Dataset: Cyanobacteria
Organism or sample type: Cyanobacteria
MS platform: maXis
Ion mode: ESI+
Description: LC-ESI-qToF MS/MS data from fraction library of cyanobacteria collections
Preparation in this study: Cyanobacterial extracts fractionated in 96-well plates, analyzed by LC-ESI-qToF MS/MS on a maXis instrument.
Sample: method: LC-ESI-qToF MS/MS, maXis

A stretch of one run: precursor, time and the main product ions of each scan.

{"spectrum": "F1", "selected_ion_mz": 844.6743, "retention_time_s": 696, "mz": [776.690, 777.695, 498.902, 226.952, 778.700, 595.459, 227.950, 230.019, 277.257, 775.621, 401.271, 437.185, 699.974, 707.460, 728.509, 293.202, 528.820, 777.560, 301.165, 710.858, 718.845, 180.117], "intensity": [100, 45, 18, 15, 14, 11, 10, 10, 10, 9, 9, 9, 9, 9, 9, 9, 9, 9, 8, 8, 8, 8]}

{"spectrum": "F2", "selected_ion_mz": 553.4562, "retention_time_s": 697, "mz": [553.459, 472.365, 550.597, 282.301, 406.318, 313.196, 165.132, 282.324, 352.900, 349.256, 482.537, 298.312, 110.106, 434.887, 157.099, 255.291, 224.117, 268.016, 534.405, 226.949, 266.208, 551.403], "intensity": [100, 20, 14, 12, 11, 11, 10, 10, 10, 10, 10, 9, 9, 9, 9, 9, 9, 9, 9, 9, 8, 8]}

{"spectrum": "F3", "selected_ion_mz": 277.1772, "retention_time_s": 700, "mz": [277.176, 256.057, 259.143, 179.965, 171.966, 258.218, 188.903, 238.049, 144.005, 236.050, 275.121], "intensity": [100, 6, 5, 4, 4, 4, 4, 4, 4, 4, 4]}

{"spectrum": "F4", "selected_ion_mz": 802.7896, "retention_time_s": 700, "mz": [226.950, 362.925, 158.965, 566.879, 430.909, 498.903, 736.701, 146.117, 369.198, 702.860, 461.975, 252.272, 499.903, 264.266, 523.260, 522.545, 91.055, 800.646, 294.934, 617.811, 461.924, 539.579], "intensity": [100, 32, 17, 16, 16, 14, 12, 11, 11, 11, 10, 10, 10, 10, 10, 9, 9, 9, 8, 8, 8, 8]}

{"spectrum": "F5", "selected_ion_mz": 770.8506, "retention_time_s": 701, "mz": [226.951, 430.913, 158.964, 498.895, 566.880, 770.848, 362.926, 768.622, 634.885, 567.882, 702.638, 227.952, 273.899, 447.868, 615.512, 363.935, 702.863, 702.913, 767.706, 349.255, 654.054, 159.963], "intensity": [100, 60, 31, 31, 29, 22, 21, 19, 14, 13, 13, 11, 10, 9, 9, 9, 8, 8, 8, 8, 8, 8]}

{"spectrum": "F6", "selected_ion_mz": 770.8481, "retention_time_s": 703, "mz": [226.952, 430.913, 634.877, 158.961, 498.899, 566.881, 362.924, 431.923, 228.958, 431.980, 364.911, 767.422, 432.067, 634.930, 635.366, 702.635, 372.163, 639.975, 229.961, 463.867, 198.977, 410.346], "intensity": [100, 41, 27, 24, 23, 16, 10, 9, 8, 8, 8, 8, 7, 7, 7, 7, 7, 7, 6, 6, 6, 6]}

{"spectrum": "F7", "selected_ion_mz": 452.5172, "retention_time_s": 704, "mz": [452.519, 413.286, 370.816, 158.962, 297.013, 414.279, 228.271, 338.138, 412.846, 122.094, 200.950, 226.949, 230.260, 320.865, 377.388, 259.016, 381.283, 449.276, 450.980, 362.927], "intensity": [100, 15, 11, 10, 8, 8, 8, 8, 8, 7, 7, 7, 7, 7, 6, 6, 6, 5, 5, 4]}

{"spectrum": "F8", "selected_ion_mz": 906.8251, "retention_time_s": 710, "mz": [226.952, 158.962, 430.913, 362.926, 634.871, 566.889, 702.860, 770.850, 904.565, 498.894, 230.985, 431.922, 776.687, 839.842, 569.469, 365.075, 575.275, 580.776, 391.278, 487.436, 536.235, 676.617], "intensity": [100, 36, 28, 27, 27, 22, 21, 18, 16, 14, 13, 12, 12, 11, 11, 10, 10, 10, 10, 9, 9, 9]}

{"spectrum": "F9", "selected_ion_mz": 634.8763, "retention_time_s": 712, "mz": [226.951, 430.916, 362.924, 158.964, 498.905, 566.885, 363.925, 569.377, 230.919, 431.916, 352.813, 619.384, 450.256, 160.963, 599.359, 184.887, 422.462, 230.139, 298.359, 499.385, 534.381, 553.453], "intensity": [100, 46, 35, 34, 17, 15, 13, 10, 10, 10, 9, 9, 9, 9, 8, 8, 8, 8, 8, 8, 8, 8]}

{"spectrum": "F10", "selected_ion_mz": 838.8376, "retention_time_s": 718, "mz": [566.889, 226.951, 702.867, 776.689, 430.916, 634.880, 498.901, 362.926, 770.859, 838.838, 158.969, 568.914, 567.891, 704.874, 703.870, 294.938, 227.958, 834.591, 835.695, 499.920, 176.143, 836.509], "intensity": [100, 99, 72, 53, 46, 38, 33, 25, 24, 20, 16, 16, 15, 15, 13, 12, 11, 11, 10, 9, 9, 9]}

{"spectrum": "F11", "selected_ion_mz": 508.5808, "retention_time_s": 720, "mz": [508.580, 506.573, 158.968, 366.815, 371.170, 150.892, 506.949, 469.345, 226.950, 314.807, 306.894, 505.507, 175.954, 372.152, 218.921, 374.148, 457.856, 352.896, 294.949, 500.610, 118.092, 277.121], "intensity": [100, 6, 5, 5, 5, 4, 4, 4, 4, 4, 3, 3, 3, 3, 3, 3, 3, 3, 3, 3, 3, 3]}

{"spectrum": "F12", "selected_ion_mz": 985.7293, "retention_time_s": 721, "mz": [985.732, 226.952, 362.930, 228.966, 423.064, 634.881, 901.872, 242.016, 158.964, 242.924, 726.560, 777.692, 430.924, 439.143, 778.697, 838.818, 508.572, 567.481, 726.147, 920.870, 306.211, 825.317], "intensity": [100, 33, 20, 11, 11, 10, 9, 9, 9, 9, 9, 9, 9, 9, 8, 8, 8, 8, 8, 8, 8, 8]}

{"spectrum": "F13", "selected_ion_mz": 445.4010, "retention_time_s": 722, "mz": [445.402, 243.933, 242.921, 158.965, 226.951, 307.162, 95.087, 277.174, 402.379, 427.390, 443.296, 259.029, 225.166, 330.305, 267.033], "intensity": [100, 12, 8, 7, 7, 7, 6, 6, 6, 6, 6, 6, 5, 5, 5]}

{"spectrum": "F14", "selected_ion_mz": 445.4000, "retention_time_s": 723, "mz": [445.402, 226.946, 299.151, 243.946, 443.315, 405.119, 193.089, 259.739, 358.941, 158.963, 282.313, 443.352, 442.289, 242.925], "intensity": [100, 16, 8, 8, 8, 8, 7, 7, 7, 6, 6, 6, 5, 4]}

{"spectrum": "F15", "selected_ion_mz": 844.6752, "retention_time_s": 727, "mz": [776.690, 777.691, 226.951, 778.696, 779.696, 362.922, 294.935, 466.546, 262.186, 182.202, 184.192, 449.936, 702.851, 715.641, 540.902, 298.088, 556.854, 573.142, 777.526, 842.375, 133.078, 179.157], "intensity": [100, 74, 25, 24, 11, 10, 9, 8, 7, 7, 7, 7, 7, 7, 6, 6, 6, 6, 6, 6, 6, 6]}

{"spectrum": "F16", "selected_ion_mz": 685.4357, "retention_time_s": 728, "mz": [685.437], "intensity": [100]}

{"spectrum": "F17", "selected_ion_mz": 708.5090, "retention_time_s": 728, "mz": [708.511, 495.264, 663.452, 551.327, 496.264, 664.453, 439.204, 607.395, 552.332, 383.136, 497.273, 608.395, 706.499, 440.210, 665.466, 663.586, 379.789, 705.465, 493.474, 434.902, 687.460, 363.914], "intensity": [100, 97, 91, 56, 56, 39, 33, 28, 26, 16, 14, 13, 12, 11, 10, 8, 7, 7, 6, 6, 6, 6]}

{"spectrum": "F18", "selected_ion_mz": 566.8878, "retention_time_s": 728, "mz": [226.951, 362.926, 430.918, 158.963, 294.938, 145.103, 476.377, 133.110, 444.379, 478.369, 362.831, 90.975, 121.100, 131.086, 563.348, 283.203, 465.532, 295.948, 431.915, 502.508, 433.981, 563.589], "intensity": [100, 68, 40, 33, 24, 10, 10, 10, 10, 10, 9, 9, 9, 9, 9, 8, 8, 8, 8, 8, 8, 8]}

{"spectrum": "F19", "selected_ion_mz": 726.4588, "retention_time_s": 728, "mz": [685.436, 686.438, 687.440, 688.443, 726.464], "intensity": [100, 44, 11, 2, 2]}

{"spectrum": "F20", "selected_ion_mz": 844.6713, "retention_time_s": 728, "mz": [776.686, 777.691, 778.690, 226.950, 421.154, 176.138, 343.226, 299.044, 571.217, 179.121, 182.193, 491.147, 178.138, 275.119, 188.091, 600.500, 777.907, 649.507, 783.518, 814.612, 106.946, 422.167], "intensity": [100, 39, 37, 32, 11, 10, 10, 10, 9, 9, 9, 9, 8, 8, 8, 8, 8, 7, 7, 7, 7, 7]}

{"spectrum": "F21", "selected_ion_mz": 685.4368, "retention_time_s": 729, "mz": [685.436], "intensity": [100]}

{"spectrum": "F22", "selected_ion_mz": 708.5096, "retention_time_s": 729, "mz": [495.264, 708.508, 663.450, 551.330, 439.201, 664.456, 496.270, 552.331, 440.212, 607.389, 665.454, 497.270, 608.386, 609.374, 245.115, 384.146, 538.049, 158.972, 594.947, 469.926, 557.096, 404.930], "intensity": [100, 80, 57, 39, 37, 34, 25, 18, 17, 13, 8, 8, 6, 6, 5, 4, 4, 4, 4, 4, 4, 4]}

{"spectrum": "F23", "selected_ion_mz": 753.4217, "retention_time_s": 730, "mz": [685.433, 264.267, 686.439, 736.693, 737.700, 282.278, 718.686, 687.448, 738.694, 753.413, 430.913, 688.448, 726.454, 739.720, 388.844, 309.241, 619.488, 682.739, 750.810, 252.265, 669.501, 686.742], "intensity": [100, 70, 52, 39, 20, 17, 17, 11, 10, 10, 8, 6, 6, 5, 5, 5, 5, 5, 5, 5, 5, 5]}

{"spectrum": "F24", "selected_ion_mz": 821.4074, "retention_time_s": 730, "mz": [685.437, 686.439, 226.947, 156.139, 161.107, 157.099, 145.108, 163.128, 160.114, 164.143, 556.819, 226.254, 243.948, 488.332, 158.095, 581.907, 753.619, 430.915, 348.188, 120.988, 161.148, 430.323], "intensity": [100, 57, 26, 20, 12, 11, 9, 8, 8, 8, 8, 8, 8, 8, 8, 8, 8, 7, 7, 7, 7, 7]}

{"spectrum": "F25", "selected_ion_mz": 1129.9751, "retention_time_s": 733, "mz": [466.533, 467.535, 226.951, 430.913, 466.474, 295.944, 200.957, 362.928, 174.933, 1043.764, 312.920, 304.162, 721.614, 1063.799, 1084.726, 468.532, 501.321, 624.879, 420.884, 465.162, 936.906, 940.791], "intensity": [100, 39, 18, 14, 13, 11, 10, 10, 9, 9, 9, 9, 8, 8, 8, 8, 8, 8, 7, 7, 7, 7]}

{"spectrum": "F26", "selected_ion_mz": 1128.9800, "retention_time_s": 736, "mz": [466.535, 467.542, 226.947, 158.963, 986.718, 447.907, 362.918, 609.431, 583.860, 468.538, 521.864, 1128.976, 583.913, 495.263, 566.879, 895.923, 1057.244, 469.359, 105.938, 311.929, 465.507, 1012.769], "intensity": [100, 33, 22, 21, 13, 12, 12, 10, 10, 10, 10, 9, 9, 9, 9, 9, 9, 8, 8, 8, 8, 8]}

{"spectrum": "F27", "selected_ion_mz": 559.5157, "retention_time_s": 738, "mz": [559.518, 354.933, 532.851, 516.308, 339.234, 156.922, 420.889, 355.931, 162.947, 352.890, 284.911, 515.327, 423.982, 309.084, 353.270, 226.952], "intensity": [100, 11, 10, 8, 8, 8, 8, 7, 7, 7, 6, 6, 6, 6, 6, 5]}

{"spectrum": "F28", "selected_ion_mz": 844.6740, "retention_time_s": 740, "mz": [776.685, 226.948, 777.695, 158.957, 842.794, 441.297, 292.196, 330.261, 778.706, 841.682, 606.161, 437.184, 301.168, 439.163, 569.250, 770.763, 174.941, 378.200, 824.389, 418.369, 432.920, 374.860], "intensity": [100, 22, 15, 12, 12, 11, 11, 9, 9, 9, 9, 9, 8, 8, 8, 8, 8, 8, 8, 8, 8, 8]}

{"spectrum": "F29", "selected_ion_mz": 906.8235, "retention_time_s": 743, "mz": [226.952, 702.868, 362.926, 634.872, 770.847, 158.967, 566.896, 430.921, 498.896, 906.835, 839.834, 838.822, 294.955, 716.909, 245.169, 150.125, 298.999, 294.930, 352.828, 363.944, 520.242, 640.530], "intensity": [100, 41, 39, 31, 26, 21, 20, 19, 16, 13, 13, 12, 10, 10, 10, 9, 9, 9, 9, 9, 9, 9]}

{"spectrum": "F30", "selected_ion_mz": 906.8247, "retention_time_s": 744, "mz": [226.951, 634.884, 362.928, 430.915, 771.861, 158.962, 498.904, 566.894, 838.832, 770.849, 227.954, 702.865, 703.874, 228.960, 161.103, 294.930, 633.910, 432.909, 904.595, 250.250, 887.621, 494.581], "intensity": [100, 30, 23, 16, 15, 15, 14, 13, 13, 12, 12, 12, 10, 9, 8, 8, 7, 7, 7, 6, 6, 6]}

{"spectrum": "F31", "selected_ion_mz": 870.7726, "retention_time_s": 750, "mz": [226.951, 430.913, 158.962, 566.889, 242.923, 466.537, 498.908, 634.883, 362.938, 868.066, 868.796, 702.877, 868.569, 567.889, 839.847, 867.552, 294.944, 421.906, 732.555, 180.048, 420.848, 535.256], "intensity": [100, 34, 26, 14, 13, 13, 13, 12, 11, 11, 11, 11, 10, 10, 10, 10, 9, 9, 9, 9, 9, 9]}
